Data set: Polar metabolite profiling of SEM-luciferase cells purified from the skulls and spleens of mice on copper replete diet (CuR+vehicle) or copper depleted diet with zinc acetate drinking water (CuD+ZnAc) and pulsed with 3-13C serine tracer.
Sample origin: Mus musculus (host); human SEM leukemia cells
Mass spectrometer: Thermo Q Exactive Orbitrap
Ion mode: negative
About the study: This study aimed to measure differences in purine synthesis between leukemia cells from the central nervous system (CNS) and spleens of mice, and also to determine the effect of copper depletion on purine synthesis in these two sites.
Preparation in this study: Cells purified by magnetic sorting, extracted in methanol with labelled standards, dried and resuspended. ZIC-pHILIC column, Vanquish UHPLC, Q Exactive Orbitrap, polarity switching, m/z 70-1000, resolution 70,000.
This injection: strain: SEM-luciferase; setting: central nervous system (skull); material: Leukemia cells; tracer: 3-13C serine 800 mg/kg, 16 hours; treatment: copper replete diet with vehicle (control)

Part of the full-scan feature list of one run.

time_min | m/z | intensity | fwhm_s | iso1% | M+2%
2.37 | 192.067 | 7.6e5 | 15 | - | -
2.37 | 222.015 | 4.5e5 | 26 | - | -
2.37 | 165.056 | 4.4e5 | 11 | - | -
2.37 | 786.535 | 4.1e5 | 13 | - | -
2.37 | 135.046 | 3.9e5 | 18 | - | -
2.37 | 873.610 | 3.6e5 | 7 | - | -
2.37 | 194.083 | 3.4e5 | 9 | - | -
2.37 | 381.983 | 3.3e5 | 14 | - | -
2.37 | 598.237 | 2.7e5 | 11 | - | -
2.37 | 114.937 | 2.4e5 | 11 | - | -
2.37 | 812.549 | 2.4e5 | 9 | - | -
2.37 | 109.942 | 2.0e5 | 7 | - | -
2.39 | 178.984 | 1.7e6 | 9 | - | -
2.39 | 465.110 | 5.4e5 | 14 | - | -
2.39 | 167.108 | 2.2e5 | 9 | - | -
2.41 | 241.120 | 1.8e6 | 17 | 17 | -
2.41 | 192.999 | 4.9e5 | 24 | - | -
2.41 | 739.517 | 2.9e5 | 8 | - | -
2.41 | 195.012 | 2.5e5 | 9 | - | -
2.41 | 156.013 | 2.1e5 | 8 | - | -
2.43 | 407.003 | 1.2e6 | 17 | - | -
2.43 | 210.024 | 6.4e5 | 14 | - | -
2.43 | 220.066 | 6.0e5 | 18 | - | -
2.43 | 316.012 | 3.6e5 | 14 | - | -
2.43 | 123.011 | 3.3e5 | 17 | - | -
2.43 | 895.596 | 3.1e5 | 8 | - | -
2.43 | 312.158 | 2.6e5 | 16 | - | -
2.43 | 167.005 | 2.4e5 | 11 | - | -
2.45 | 178.985 | 1.8e6 | 31 | - | -
2.45 | 165.997 | 1.1e6 | 42 | - | -
2.45 | 143.072 | 6.1e5 | 33 | - | -
2.45 | 222.971 | 4.9e5 | 18 | - | -
2.45 | 138.990 | 4.0e5 | 21 | - | -
2.45 | 116.014 | 3.7e5 | 20 | - | -
2.45 | 151.001 | 3.5e5 | 21 | - | -
2.45 | 804.582 | 2.9e5 | 13 | - | -
2.45 | 224.003 | 2.5e5 | 6 | - | -
2.45 | 94.983 | 2.3e5 | 9 | - | -
2.45 | 85.030 | 2.0e5 | 10 | - | -
2.45 | 98.025 | 1.8e5 | 7 | - | -
2.47 | 179.989 | 1.4e6 | 44 | - | -
2.47 | 131.072 | 1.4e6 | 15 | - | -
2.47 | 181.992 | 1.3e6 | 44 | - | -
2.47 | 154.963 | 1.0e6 | 9 | - | -
2.47 | 128.009 | 9.9e5 | 13 | - | -
2.47 | 159.103 | 7.1e5 | 17 | - | -
2.47 | 149.001 | 6.8e5 | 14 | - | -
2.47 | 794.556 | 4.6e5 | 24 | - | -
2.47 | 194.007 | 4.1e5 | 21 | - | -
2.47 | 293.141 | 3.9e5 | 11 | - | -
2.47 | 749.539 | 2.2e5 | 10 | - | -
2.49 | 126.012 | 2.9e6 | 13 | - | -
2.49 | 261.938 | 2.7e6 | 13 | - | -
2.49 | 871.597 | 1.5e6 | 69 | - | -
2.49 | 179.001 | 1.5e6 | 28 | - | -
2.49 | 188.094 | 9.9e5 | 11 | - | -
2.49 | 151.041 | 8.0e5 | 13 | - | -
2.49 | 493.122 | 3.5e5 | 9 | - | -
2.51 | 166.985 | 2.3e6 | 42 | - | -
2.51 | 101.061 | 1.4e6 | 17 | - | -
2.51 | 162.993 | 5.9e5 | 26 | - | -
2.51 | 309.281 | 3.1e5 | 17 | - | -
2.51 | 408.006 | 2.6e5 | 9 | - | -
2.51 | 161.986 | 2.4e5 | 9 | - | -
2.51 | 132.987 | 2.3e5 | 20 | - | -
2.53 | 115.040 | 1.9e6 | 14 | - | -
2.53 | 179.992 | 1.6e6 | 37 | - | -
2.53 | 105.022 | 1.0e6 | 13 | - | -
2.53 | 178.052 | 9.1e5 | 14 | - | -
2.53 | 166.055 | 8.6e5 | 29 | - | -
2.53 | 91.030 | 5.4e5 | 57 | - | -
2.53 | 74.025 | 3.6e5 | 24 | - | -
2.53 | 166.015 | 2.5e5 | 7 | - | -
2.55 | 172.958 | 1.1e6 | 5 | - | -
2.55 | 145.052 | 9.2e5 | 5 | - | -
2.55 | 186.114 | 9.0e5 | 23 | - | -
2.55 | 209.003 | 8.2e5 | 7 | - | -
2.55 | 151.998 | 8.0e5 | 23 | - | -
2.55 | 122.995 | 6.4e5 | 31 | - | -
2.55 | 157.052 | 5.7e5 | 7 | - | -
2.55 | 138.002 | 4.6e5 | 16 | - | -
2.55 | 196.008 | 4.6e5 | 20 | - | -
2.55 | 310.004 | 4.0e5 | 14 | - | -
2.55 | 119.025 | 3.0e5 | 8 | - | -
2.55 | 169.099 | 2.6e5 | 10 | - | -
2.55 | 101.025 | 2.6e5 | 25 | - | -
2.57 | 91.022 | 2.2e6 | 9 | - | -
2.57 | 130.018 | 5.8e5 | 33 | - | -
2.57 | 133.995 | 5.4e5 | 34 | - | -
2.57 | 134.048 | 4.9e5 | 18 | - | -
2.57 | 415.009 | 4.5e5 | 16 | - | -
2.57 | 384.965 | 4.4e5 | 7 | - | -
2.57 | 170.992 | 3.6e5 | 5 | - | -
2.58 | 148.989 | 6.9e5 | 13 | - | -
2.58 | 193.001 | 3.7e5 | 21 | - | -
2.58 | 468.955 | 3.4e5 | 11 | - | -
2.60 | 872.604 | 7.5e5 | 71 | - | -
2.60 | 765.575 | 3.2e5 | 38 | - | -
2.60 | 492.879 | 2.8e5 | 14 | - | -
2.62 | 397.949 | 3.3e6 | 20 | - | -
